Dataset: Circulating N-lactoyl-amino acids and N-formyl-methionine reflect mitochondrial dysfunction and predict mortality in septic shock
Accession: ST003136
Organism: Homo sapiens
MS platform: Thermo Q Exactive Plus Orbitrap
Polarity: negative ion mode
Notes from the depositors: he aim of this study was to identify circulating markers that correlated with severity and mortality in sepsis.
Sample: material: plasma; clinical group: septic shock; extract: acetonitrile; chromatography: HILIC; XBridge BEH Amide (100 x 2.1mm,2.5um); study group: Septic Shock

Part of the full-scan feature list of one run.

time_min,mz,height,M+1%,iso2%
2.98,117.071,5.3e4,-,-
2.98,91.040,5.1e4,-,-
2.98,99.851,4.9e4,-,-
2.98,136.052,4.6e4,-,-
2.98,239.060,4.4e4,-,-
2.98,588.352,4.1e4,-,-
2.98,181.087,3.6e4,-,-
2.98,169.123,3.5e4,-,-
2.98,132.929,3.3e4,-,-
2.98,104.026,3.2e4,-,-
3.00,172.098,1.1e5,-,-
3.00,147.066,1.0e5,-,-
3.00,99.739,8.1e4,-,-
3.00,217.089,7.4e4,-,-
3.00,165.041,4.5e4,-,-
3.00,120.038,3.5e4,-,-
3.00,467.303,3.3e4,-,-
3.00,416.022,3.3e4,-,-
3.02,284.089,3.0e5,16,-
3.02,159.103,1.5e5,-,-
3.02,670.345,8.7e4,38,-
3.02,544.295,8.0e4,-,-
3.02,637.351,5.0e4,-,-
3.02,626.338,4.7e4,-,-
3.02,94.005,4.1e4,-,-
3.02,577.345,3.7e4,-,-
3.02,93.035,3.2e4,-,-
3.02,532.340,2.9e4,-,-
3.04,640.334,6.7e5,38,9
3.04,530.310,4.7e5,28,-
3.04,919.603,3.9e5,50,-
3.04,757.273,2.1e5,-,-
3.04,533.322,1.6e5,-,-
3.04,106.041,9.4e4,-,-
3.04,390.147,7.1e4,-,-
3.04,184.036,5.1e4,-,-
3.04,102.038,4.5e4,-,-
3.04,236.971,3.9e4,-,-
3.04,341.110,3.6e4,-,-
3.04,448.174,3.4e4,-,-
3.04,71.151,2.9e4,-,-
3.06,470.289,3.4e5,30,-
3.06,630.365,9.5e4,-,-
3.06,99.007,8.7e4,-,-
3.06,183.103,8.1e4,-,-
3.06,372.971,6.0e4,-,-
3.06,97.066,5.7e4,-,-
3.06,344.157,4.4e4,-,-
3.06,125.900,4.2e4,-,-
3.06,486.262,3.9e4,-,-
3.06,126.031,3.8e4,-,-
3.06,176.984,3.5e4,-,-
3.06,650.341,3.3e4,-,-
3.06,152.047,3.0e4,-,-
3.08,85.005,7.0e5,-,-
3.08,161.046,2.6e5,-,-
3.08,103.004,2.2e5,-,-
3.08,216.034,1.5e5,-,-
3.08,137.024,1.5e5,-,-
3.08,127.001,1.3e5,-,-
3.08,227.202,6.3e4,-,-
3.08,652.346,5.5e4,-,-
3.08,935.576,4.4e4,-,-
3.08,284.268,4.2e4,-,-
3.08,552.293,3.9e4,-,-
3.08,138.020,3.8e4,-,-
3.08,178.062,3.4e4,-,-
3.08,244.932,3.0e4,-,-
3.10,135.012,2.6e5,-,-
3.10,533.285,8.7e4,-,-
3.10,153.067,5.4e4,-,-
3.10,263.054,5.1e4,-,-
3.10,537.251,5.0e4,-,-
3.10,120.057,4.8e4,-,-
3.10,221.067,4.6e4,-,-
3.10,203.033,4.2e4,-,-
3.10,123.056,4.1e4,-,-
3.10,603.223,3.3e4,-,-
3.10,295.807,3.0e4,-,-
3.10,223.020,3.0e4,-,-
3.12,91.030,2.8e5,-,-
3.12,124.002,2.1e5,-,-
3.12,143.071,1.6e5,-,-
3.12,114.936,1.5e5,-,-
3.12,125.900,7.1e4,-,-
3.14,506.265,9.2e5,28,32
3.14,195.811,1.6e5,-,-
3.14,239.009,1.6e5,-,-
3.14,566.221,1.3e5,-,-
3.14,443.076,6.8e4,-,-
3.14,195.087,6.0e4,-,-
3.16,692.377,7.9e5,39,11
3.16,425.120,2.1e5,-,-
3.16,197.808,1.9e5,-,-
3.16,717.280,1.5e5,-,-
3.16,306.058,1.2e5,-,-
3.16,386.200,9.6e4,-,-
3.16,135.066,8.7e4,-,-
3.16,442.264,7.5e4,-,-
3.18,288.922,7.0e5,-,-
